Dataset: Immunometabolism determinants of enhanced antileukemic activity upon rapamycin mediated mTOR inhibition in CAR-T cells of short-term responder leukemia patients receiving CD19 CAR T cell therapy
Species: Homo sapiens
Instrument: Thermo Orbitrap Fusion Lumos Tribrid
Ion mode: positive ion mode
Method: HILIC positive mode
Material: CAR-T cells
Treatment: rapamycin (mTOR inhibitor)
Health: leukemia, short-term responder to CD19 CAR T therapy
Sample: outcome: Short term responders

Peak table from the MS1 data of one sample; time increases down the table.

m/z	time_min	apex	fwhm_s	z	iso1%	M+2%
322.077	12.87	1.8e5	7	-	-	-
83.060	12.88	1.0e6	7	-	-	-
116.071	12.89	6.3e5	8	1	7	-
156.042	12.89	4.1e5	20	-	-	-
295.068	12.89	3.2e5	5	-	-	-
277.103	12.89	2.5e5	5	-	-	-
275.925	12.89	2.2e5	5	-	-	-
430.851	12.89	1.6e5	4	-	-	-
332.875	12.89	1.3e5	6	-	-	-
118.123	12.90	8.3e5	7	-	-	-
133.097	12.90	6.5e5	5	1	6	-
584.088	12.90	4.8e5	4	1	16	-
426.991	12.90	2.5e5	4	-	-	-
589.044	12.90	2.4e5	5	1	20	-
218.975	12.90	2.3e5	5	-	-	-
262.888	12.90	1.8e5	4	-	-	-
422.036	12.90	1.8e5	4	-	-	-
120.966	12.90	1.7e5	7	-	-	-
142.939	12.91	4.5e5	5	-	-	-
115.087	12.91	1.6e5	14	-	-	-
373.902	12.91	1.3e5	6	-	-	-
124.087	12.94	4.4e5	18	-	-	-
356.076	12.94	3.1e5	4	-	-	-
212.043	12.95	7.2e5	8	1	6	-
444.032	12.95	1.2e5	3	-	-	-
142.026	12.96	3.6e5	22	-	-	-
164.008	12.96	1.3e5	22	-	-	-
106.086	12.97	5.8e5	2	-	-	-
430.862	12.98	4.6e5	29	-	-	-
124.087	12.98	3.6e5	6	-	-	-
373.912	12.98	1.3e5	29	-	-	-
340.081	13.00	5.0e5	5	1	11	-
362.063	13.00	1.5e5	5	-	-	-
350.896	13.00	1.4e5	28	-	-	-
106.086	13.01	6.4e5	16	1	5	-
102.128	13.01	5.9e5	11	-	-	-
104.992	13.01	5.4e5	6	-	-	-
380.858	13.01	1.1e5	22	-	-	-
118.123	13.02	8.2e5	10	-	-	-
81.045	13.02	3.1e5	3	-	-	-
291.130	13.04	1.4e5	5	-	-	-
452.843	13.05	2.3e5	30	-	-	-
216.028	13.05	1.2e5	88	-	-	-
170.058	13.07	2.4e5	26	-	-	-
240.925	13.07	1.8e5	31	-	-	-
290.910	13.08	1.2e5	31	-	-	-
263.013	13.09	2.9e5	9	-	-	-
124.087	13.11	3.8e5	8	-	-	-
241.031	13.12	1.3e6	11	1	6	12
156.077	13.12	9.1e5	44	-	-	-
252.020	13.12	4.6e5	140	-	-	-
262.907	13.12	3.8e5	31	-	-	-
200.005	13.12	3.0e5	146	-	-	-
122.081	13.12	2.3e5	77	-	-	-
399.145	13.13	1.4e5	15	-	-	-
259.960	13.13	1.2e5	13	-	-	-
176.997	13.14	1.2e5	130	-	-	-
275.935	13.15	8.4e5	86	-	-	-
104.992	13.16	5.9e5	8	-	-	-
81.045	13.16	3.0e5	5	-	-	-
293.945	13.16	1.3e5	37	-	-	-
104.992	13.20	5.9e5	4	-	-	-
83.060	13.21	1.0e6	3	-	-	-
124.087	13.21	3.0e5	3	-	-	-
81.045	13.21	2.9e5	4	-	-	-
304.032	13.21	2.0e5	19	-	-	-
449.077	13.21	1.8e5	6	-	-	-
236.998	13.21	1.3e5	29	-	-	-
427.095	13.22	8.0e5	6	1	13	9
102.128	13.22	5.4e5	7	-	-	-
196.004	13.22	3.8e5	109	-	-	-
326.014	13.22	1.9e5	21	-	-	-
428.037	13.22	1.6e5	42	-	-	-
206.055	13.23	9.6e5	25	1	7	-
185.077	13.23	5.1e5	28	1	15	-
297.917	13.24	1.7e5	83	-	-	-
83.060	13.25	1.0e6	3	-	-	-
354.867	13.25	3.7e5	37	-	-	-
613.159	13.25	1.7e5	6	1	35	-
106.086	13.28	5.9e5	8	-	-	-
282.042	13.28	1.5e5	25	-	-	-
83.060	13.30	9.6e5	3	-	-	-
104.992	13.30	5.8e5	5	-	-	-
102.128	13.31	5.4e5	4	-	-	-
210.993	13.31	2.2e5	136	-	-	-
125.107	13.33	5.6e5	7	-	-	-
177.958	13.33	3.6e5	146	-	-	-
376.849	13.33	1.5e5	32	-	-	-
259.961	13.33	1.1e5	7	-	-	-
218.984	13.34	1.0e6	149	-	-	-
228.020	13.34	3.3e5	88	-	-	-
120.102	13.34	2.5e5	32	-	-	-
195.968	13.34	1.8e5	142	-	-	-
102.091	13.35	2.9e5	18	-	-	-
155.974	13.36	1.0e6	11	-	-	-
83.060	13.36	9.7e5	6	-	-	-
102.128	13.37	4.9e5	4	-	-	-
229.004	13.37	1.5e5	122	-	-	-
164.930	13.39	1.2e5	38	-	-	-
256.890	13.41	2.5e5	87	-	-	-
118.123	13.42	6.4e5	11	-	-	-
102.091	13.42	2.7e5	3	-	-	-
102.128	13.44	4.9e5	7	-	-	-
175.985	13.44	2.5e5	146	-	-	-
281.939	13.46	1.9e5	17	-	-	-
205.004	13.46	1.3e5	19	-	-	-
124.087	13.47	3.2e5	5	-	-	-
357.934	13.47	1.6e5	18	-	-	-
183.062	13.49	3.9e5	24	-	-	-
259.957	13.49	3.4e5	16	-	-	-
202.056	13.49	2.9e5	22	-	-	-
166.055	13.49	1.9e5	20	-	-	-
186.043	13.49	1.6e5	22	-	-	-
223.999	13.49	1.2e5	25	-	-	-
124.024	13.50	9.5e5	11	1	5	13
167.048	13.50	8.0e5	25	-	-	-
166.052	13.50	6.1e5	23	-	-	-
203.007	13.50	4.4e5	22	1	13	-
319.969	13.50	1.8e5	23	-	-	-
240.012	13.50	1.5e5	19	-	-	-
143.036	13.50	1.4e5	17	-	-	-
277.968	13.50	1.3e5	22	-	-	-
125.025	13.50	1.3e5	23	-	-	-
243.983	13.51	2.1e5	19	-	-	-
414.884	13.51	1.9e5	17	-	-	-
267.048	13.51	1.9e5	15	-	-	-
436.866	13.51	1.2e5	18	-	-	-
142.035	13.52	9.1e5	27	1	4	-
222.001	13.52	8.1e5	22	1	14	-
154.977	13.52	4.9e5	109	-	-	-
282.014	13.52	4.2e5	89	-	-	-
184.046	13.53	1.0e6	29	1	11	-
379.916	13.53	1.3e5	17	-	-	-
123.040	13.54	1.2e5	22	-	-	-
102.128	13.58	5.0e5	6	-	-	-
152.047	13.58	3.0e5	142	-	-	-
175.001	13.58	2.5e5	143	-	-	-
83.060	13.60	9.8e5	21	-	-	-
247.004	13.60	1.4e5	23	-	-	-
106.086	13.61	6.3e5	22	-	-	-
124.087	13.61	3.3e5	11	-	-	-
144.033	13.61	1.3e5	23	-	-	-
125.107	13.62	5.6e5	13	-	-	-
118.123	13.62	5.5e5	6	-	-	-
157.975	13.63	7.3e5	148	-	-	-
201.996	13.66	1.1e5	8	-	-	-
118.123	13.68	4.9e5	3	-	-	-
124.087	13.71	2.7e5	3	-	-	-
348.857	13.73	1.4e5	52	-	-	-
118.123	13.74	5.0e5	4	-	-	-
98.975	13.75	2.6e5	50	-	-	-
125.107	13.79	6.5e5	9	-	-	-
313.889	13.80	1.4e5	56	-	-	-
370.839	13.80	1.3e5	34	-	-	-
291.907	13.82	3.7e5	63	-	-	-
193.930	13.82	2.9e5	91	-	-	-
253.951	13.84	2.8e5	79	-	-	-
118.123	13.85	4.8e5	8	-	-	-
106.086	13.86	5.7e5	11	-	-	-
98.975	13.87	2.6e5	5	-	-	-
102.128	13.89	5.3e5	25	-	-	-
124.087	13.89	2.9e5	7	-	-	-
196.951	13.92	4.1e5	86	-	-	-
234.957	13.95	3.0e5	72	-	-	-
351.919	13.95	1.7e5	80	-	-	-
112.978	13.96	1.9e5	111	-	-	-
198.004	13.96	1.8e5	77	-	-	-
215.011	13.96	1.4e5	82	-	-	-
106.086	13.98	5.5e5	9	-	-	-
125.107	13.98	4.9e5	10	-	-	-
182.032	13.98	4.6e5	113	-	-	-
154.005	13.98	2.9e5	117	-	-	-
139.018	13.98	2.8e5	90	-	-	-
315.964	13.98	2.1e5	72	-	-	-
272.937	13.98	1.3e5	67	-	-	-
118.123	13.99	5.6e5	10	-	-	-
159.970	13.99	2.7e5	146	-	-	-
173.985	14.00	5.4e5	86	-	-	-
218.934	14.00	3.2e5	122	-	-	-
154.990	14.00	1.3e5	82	-	-	-
98.975	14.01	3.7e5	11	-	-	-
153.979	14.01	2.5e5	86	-	-	-
248.106	14.01	2.1e5	104	-	-	-
335.947	14.01	2.0e5	69	-	-	-
143.995	14.01	1.8e5	105	-	-	-
158.996	14.01	1.6e5	92	-	-	-
169.977	14.01	1.2e5	55	-	-	-
237.979	14.02	6.3e5	125	-	-	-
97.991	14.02	4.4e5	51	-	-	-
124.087	14.02	2.5e5	2	-	-	-
195.006	14.06	2.0e5	85	-	-	-
199.039	14.07	3.5e5	102	-	-	-
156.978	14.07	1.6e5	62	-	-	-
106.086	14.10	5.0e5	2	-	-	-
125.107	14.10	5.0e5	12	-	-	-
259.960	14.10	1.2e5	15	-	-	-
313.964	14.12	3.6e5	78	-	-	-
124.087	14.13	2.5e5	7	-	-	-
97.991	14.14	4.1e5	11	-	-	-
111.984	14.14	1.7e5	87	-	-	-
234.907	14.15	2.1e5	90	-	-	-
354.940	14.16	1.6e5	71	-	-	-
74.096	14.18	9.4e5	4	-	-	-
118.123	14.20	4.4e5	18	-	-	-
98.975	14.20	2.9e5	4	-	-	-
218.034	14.21	1.9e5	97	-	-	-
74.096	14.23	8.8e5	4	-	-	-
83.060	14.23	8.5e5	21	-	-	-
124.087	14.23	2.7e5	6	-	-	-
102.128	14.24	5.1e5	7	-	-	-
106.086	14.27	5.3e5	27	-	-	-
98.975	14.30	3.2e5	5	-	-	-
97.991	14.33	4.2e5	19	-	-	-
125.107	14.34	4.6e5	5	-	-	-
104.992	14.35	5.3e5	9	-	-	-
204.995	14.41	2.9e5	46	-	-	-
206.992	14.41	1.6e5	40	-	-	-
74.096	14.42	9.0e5	11	-	-	-
167.964	14.42	1.5e5	25	-	-	-
163.968	14.44	3.5e5	39	-	-	-
124.087	14.48	2.9e5	13	-	-	-
118.123	14.49	4.4e5	7	-	-	-
168.123	14.50	2.3e5	97	-	-	-
198.951	14.50	1.5e5	122	-	-	-
74.096	14.51	9.9e5	15	-	-	-
171.149	14.51	3.0e5	264	-	-	-
83.060	14.52	8.2e5	11	-	-	-
124.024	14.52	4.6e5	32	-	-	-
130.159	14.52	3.5e5	93	-	-	-
202.000	14.52	2.2e5	16	-	-	-
113.964	14.52	1.5e5	84	-	-	-
165.965	14.53	2.2e5	39	-	-	-
141.005	14.54	3.3e5	110	-	-	-
280.954	14.55	1.8e5	121	-	-	-
104.992	14.56	5.7e5	5	-	-	-
98.975	14.56	3.4e5	7	-	-	-
106.086	14.58	5.7e5	4	-	-	-
262.982	14.58	4.8e5	80	1	8	-
97.991	14.59	4.3e5	5	-	-	-
305.967	14.59	1.9e5	85	-	-	-
268.139	14.59	1.2e5	59	-	-	-
327.008	14.60	2.3e5	117	-	-	-
89.060	14.60	1.9e5	86	-	-	-
297.991	14.62	6.3e5	69	-	-	-
124.087	14.64	2.5e5	5	-	-	-
185.021	14.64	1.9e5	103	-	-	-
223.118	14.65	1.7e5	72	-	-	-
104.992	14.67	5.7e5	25	-	-	-
217.105	14.67	4.3e5	108	-	-	-
186.995	14.67	2.2e5	50	-	-	-
268.999	14.67	1.9e5	42	-	-	-
158.972	14.68	1.5e5	41	-	-	-
180.979	14.70	1.1e6	106	-	-	-
98.975	14.71	3.3e5	17	-	-	-
199.999	14.71	2.7e5	47	-	-	-
102.128	14.74	4.6e5	13	-	-	-
338.968	14.74	2.6e5	67	-	-	-
278.954	14.75	2.1e5	84	-	-	-
198.989	14.76	1.9e5	89	-	-	-
130.159	14.77	3.9e5	11	-	-	-
240.144	14.77	1.8e5	62	-	-	-
195.123	14.78	1.2e6	109	-	-	-
179.035	14.78	9.6e5	43	-	-	-
162.009	14.78	1.6e5	41	-	-	-
106.086	14.80	5.6e5	17	-	-	-
242.983	14.80	1.8e5	85	-	-	-
102.128	14.81	4.7e5	5	1	8	-
151.097	14.83	9.7e5	117	1	7	-
181.033	14.87	3.9e5	86	-	-	-
178.123	14.87	2.0e5	148	-	-	-
202.000	14.87	1.4e5	8	-	-	-
149.060	14.88	1.5e5	80	-	-	-
118.123	14.90	4.2e5	3	-	-	-
338.342	14.91	1.3e5	16	-	-	-
288.254	14.92	2.9e5	79	-	-	-
125.107	14.93	6.8e5	39	-	-	-
124.087	14.93	2.6e5	9	-	-	-
228.196	14.93	2.3e5	50	-	-	-
371.101	14.93	2.1e5	67	1	35	-
311.186	14.93	1.6e5	30	-	-	-
109.101	14.93	1.2e5	44	-	-	-
102.128	14.94	4.8e5	8	-	-	-
173.079	14.94	3.5e5	61	-	-	-
256.965	14.95	1.7e5	69	-	-	-
222.005	14.96	1.8e5	32	-	-	-
74.096	14.97	1.0e6	18	-	-	-
106.086	14.98	4.7e5	2	-	-	-
118.123	14.98	4.5e5	4	-	-	-
88.076	15.01	5.8e5	3	-	-	-
74.060	15.01	4.9e5	2	-	-	-
102.055	15.01	4.9e5	3	-	-	-
75.055	15.01	2.7e5	2	-	-	-
87.055	15.01	2.4e5	3	-	-	-
104.070	15.01	2.2e5	2	-	-	-
123.055	15.01	1.9e5	86	-	-	-
99.068	15.01	4.2e5	3	-	-	-
196.119	15.01	4.0e5	11	-	-	-
95.060	15.01	2.8e5	6	-	-	-
113.071	15.01	2.7e5	2	-	-	-
114.066	15.01	2.0e5	3	-	-	-
70.065	15.01	1.3e5	2	-	-	-
129.102	15.02	3.7e5	3	-	-	-
86.060	15.02	3.0e5	3	-	-	-
109.076	15.02	2.4e5	3	-	-	-
80.131	15.02	1.9e5	2	-	-	-
123.055	15.04	1.9e5	5	-	-	-
126.102	15.05	1.4e6	3	-	-	-
72.081	15.05	6.5e5	5	-	-	-
111.079	15.05	1.8e5	8	-	-	-
121.064	15.05	1.7e5	9	-	-	-
197.103	15.06	1.2e6	8	1	9	-
112.087	15.06	7.5e5	5	-	-	-
113.071	15.06	5.5e5	5	-	-	-
97.076	15.06	5.3e5	6	1	5	-
129.102	15.06	4.4e5	2	1	9	-
80.131	15.06	3.4e5	4	-	-	-
96.068	15.06	1.9e5	13	-	-	-
80.049	15.06	1.4e5	8	-	-	-
125.082	15.06	1.2e5	4	-	-	-
103.087	15.09	1.3e6	7	-	-	-
72.081	15.09	7.8e5	2	-	-	-
99.079	15.09	7.6e5	5	-	-	-
101.107	15.09	4.2e5	6	-	-	-
109.076	15.09	3.4e5	4	-	-	-
153.077	15.09	2.9e5	14	-	-	-
101.067	15.09	1.1e5	9	-	-	-
97.076	15.11	8.4e5	3	1	11	-
88.095	15.11	3.0e5	8	-	-	-
202.109	15.11	2.8e5	17	-	-	-
124.078	15.11	1.5e5	3	-	-	-
179.093	15.12	1.3e6	16	-	-	-
88.076	15.12	1.1e6	9	1	5	-
102.055	15.12	9.4e5	14	-	-	-
113.071	15.12	7.6e5	2	-	-	-
130.097	15.12	7.2e5	8	-	-	-
119.082	15.12	6.7e5	7	-	-	-
104.071	15.12	3.6e5	9	-	-	-
111.067	15.12	3.3e5	9	-	-	-
98.075	15.12	2.7e5	7	-	-	-
99.068	15.12	2.6e5	5	-	-	-
97.063	15.12	2.5e5	11	-	-	-
141.085	15.12	1.4e5	14	-	-	-
105.102	15.12	1.3e5	13	-	-	-
72.068	15.13	1.0e6	7	-	-	-
124.091	15.13	9.4e5	10	-	-	-
99.079	15.13	9.3e5	7	-	-	-
114.103	15.13	7.7e5	6	-	-	-
89.071	15.13	5.7e5	6	-	-	-
86.060	15.13	5.4e5	6	-	-	-
98.047	15.13	4.7e5	8	-	-	-
114.066	15.13	4.3e5	14	-	-	-
239.114	15.13	3.4e5	12	1	13	-
95.060	15.14	4.1e5	6	-	-	-
98.076	15.14	2.0e5	6	-	-	-
125.093	15.14	1.8e5	8	-	-	-
149.095	15.14	1.1e5	6	-	-	-
87.055	15.16	5.9e5	8	-	-	-
109.076	15.16	5.8e5	4	-	-	-
125.084	15.17	1.4e6	11	1	7	-
81.045	15.17	1.3e6	12	-	-	-
97.076	15.17	1.2e6	3	-	-	-
113.071	15.17	1.0e6	5	-	-	-
113.107	15.17	9.9e5	10	-	-	-
129.102	15.17	9.6e5	6	-	-	-
130.097	15.17	9.0e5	4	-	-	-
119.082	15.17	8.9e5	4	1	5	-
89.071	15.17	8.7e5	8	-	-	-
99.092	15.17	8.5e5	11	-	-	-
72.068	15.17	7.4e5	4	-	-	-
86.060	15.17	6.7e5	2	-	-	-
127.086	15.17	6.3e5	12	-	-	-
110.071	15.17	5.4e5	8	1	10	-
117.066	15.17	4.5e5	14	-	-	-
115.123	15.17	4.3e5	8	-	-	-
75.055	15.17	3.4e5	12	-	-	-
70.065	15.17	3.0e5	8	-	-	-
141.066	15.17	1.8e5	20	-	-	-
116.082	15.17	1.7e5	14	-	-	-
72.081	15.18	1.2e6	7	-	-	-
139.074	15.18	7.0e5	10	-	-	-
115.087	15.18	5.6e5	11	-	-	-
80.131	15.18	3.8e5	6	-	-	-
76.039	15.18	3.0e5	9	-	-	-
100.087	15.18	2.5e5	9	-	-	-
137.132	15.18	1.3e5	14	-	-	-
180.096	15.18	1.2e5	13	-	-	-
101.107	15.19	6.7e5	4	-	-	-
126.093	15.19	2.2e5	6	-	-	-
120.093	15.19	1.1e5	8	-	-	-
129.102	15.20	7.9e5	5	1	9	-
74.060	15.20	6.9e5	11	-	-	-
124.082	15.20	6.8e5	6	-	-	-
87.055	15.20	6.3e5	5	-	-	-
86.060	15.20	6.2e5	5	-	-	-
128.082	15.20	5.6e5	9	-	-	-
124.094	15.20	5.0e5	11	-	-	-
150.103	15.20	4.1e5	9	-	-	-
84.056	15.20	4.1e5	6	-	-	-
88.095	15.20	3.8e5	5	-	-	-
114.091	15.20	1.8e5	79	-	-	-
